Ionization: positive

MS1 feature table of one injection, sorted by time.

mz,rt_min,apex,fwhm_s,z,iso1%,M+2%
572.474,17.37,3.3e1,5,-,-,-
625.474,17.37,2.9e1,5,-,-,-
498.874,17.37,2.7e1,6,-,-,-
503.401,17.37,1.9e1,4,-,-,-
519.432,17.37,1.7e1,7,-,-,-
663.617,17.38,4.9e1,5,-,-,-
649.609,17.38,3.6e1,4,-,-,-
712.617,17.38,3.1e1,5,-,-,-
182.186,17.38,3.0e1,8,-,-,-
537.882,17.38,2.3e1,5,-,-,-
703.612,17.38,2.2e1,6,-,-,-
452.391,17.38,1.3e1,8,-,-,-
477.385,17.38,1.2e1,5,-,-,-
704.630,17.39,5.2e1,3,-,-,-
633.560,17.39,5.0e1,7,-,-,-
551.498,17.39,4.4e1,18,-,-,-
584.580,17.39,3.8e1,5,-,-,-
701.635,17.39,3.3e1,6,-,-,-
626.511,17.39,3.1e1,4,-,-,-
569.540,17.39,3.0e1,4,-,-,-
186.145,17.39,2.5e1,6,-,-,-
591.528,17.39,5.7e1,4,-,-,-
522.463,17.39,4.6e1,8,-,-,-
510.473,17.39,4.4e1,3,1,54,-
561.472,17.39,3.9e1,7,-,-,-
732.684,17.39,3.8e1,7,-,-,-
587.480,17.39,3.7e1,9,-,-,-
539.498,17.39,3.7e1,9,-,-,-
597.566,17.39,3.6e1,5,-,-,-
728.645,17.39,3.6e1,7,-,-,-
455.287,17.39,3.5e1,4,-,-,-
496.454,17.39,3.5e1,10,-,-,-
599.478,17.39,3.0e1,4,-,-,-
682.551,17.39,2.8e1,3,-,-,-
525.487,17.39,2.6e1,7,-,-,-
718.655,17.40,5.1e1,4,-,-,-
615.512,17.40,4.2e1,7,-,-,-
535.467,17.40,4.1e1,4,-,-,-
326.864,17.40,2.9e1,5,-,-,-
501.828,17.40,1.6e1,5,-,-,-
623.582,17.41,6.4e1,25,-,-,-
702.621,17.41,4.5e1,8,-,-,-
546.467,17.41,4.4e1,11,-,-,-
419.288,17.41,4.1e1,3,-,-,-
659.578,17.41,3.2e1,4,-,-,-
521.449,17.41,2.0e1,3,-,-,-
491.398,17.41,1.6e1,5,-,-,-
1222.644,17.41,1.1e1,3,-,-,-
579.523,17.42,6.2e1,10,-,-,-
554.516,17.42,5.6e1,5,-,-,-
526.500,17.42,5.2e1,18,-,-,-
651.610,17.42,4.2e1,5,-,-,-
508.459,17.42,3.6e1,4,-,-,-
537.482,17.42,3.5e1,7,-,-,-
729.642,17.42,1.7e1,3,-,-,-
591.513,17.43,4.2e1,3,-,-,-
670.583,17.43,4.0e1,6,-,-,-
684.584,17.43,3.9e1,6,-,-,-
566.856,17.43,3.4e1,5,-,-,-
482.450,17.43,2.2e1,5,-,-,-
760.699,17.43,2.0e1,6,-,-,-
562.487,17.44,6.3e1,6,-,-,-
672.587,17.44,5.5e1,3,-,-,-
229.137,17.44,3.4e1,8,-,-,-
182.193,17.44,3.3e1,4,-,-,-
657.572,17.44,2.4e1,8,-,-,-
497.455,17.44,1.5e1,5,-,-,-
674.611,17.45,6.2e1,6,-,-,-
1022.581,17.45,4.1e1,7,-,-,-
675.597,17.45,3.4e1,2,-,-,-
498.470,17.45,3.0e1,7,-,-,-
742.649,17.45,2.6e1,6,-,-,-
802.745,17.45,2.4e1,5,-,-,-
480.420,17.45,2.2e1,9,-,-,-
595.542,17.45,5.4e1,10,-,-,-
621.574,17.45,5.2e1,27,-,-,-
673.579,17.45,3.5e1,6,-,-,-
545.437,17.45,2.8e1,5,-,-,-
744.662,17.45,2.8e1,4,-,-,-
455.277,17.45,2.7e1,5,-,-,-
724.600,17.45,1.9e1,6,-,-,-
501.341,17.45,1.4e1,6,-,-,-
766.669,17.45,1.3e1,5,-,-,-
658.575,17.46,6.4e1,8,-,-,-
635.573,17.46,5.8e1,6,-,-,-
600.499,17.46,4.5e1,6,-,-,-
631.547,17.46,4.5e1,13,-,-,-
597.577,17.46,3.3e1,7,-,-,-
102.134,17.46,3.1e1,5,-,-,-
492.421,17.46,2.3e1,6,-,-,-
495.445,17.46,1.4e1,4,-,-,-
614.522,17.47,5.3e1,6,-,-,-
563.496,17.47,4.8e1,8,-,-,-
641.558,17.47,4.2e1,5,-,-,-
586.477,17.47,3.5e1,8,-,-,-
541.519,17.47,2.7e1,6,-,-,-
577.506,17.48,4.9e1,3,-,-,-
659.587,17.48,3.8e1,5,-,-,-
419.298,17.48,3.3e1,5,-,-,-
523.468,17.48,2.8e1,4,-,-,-
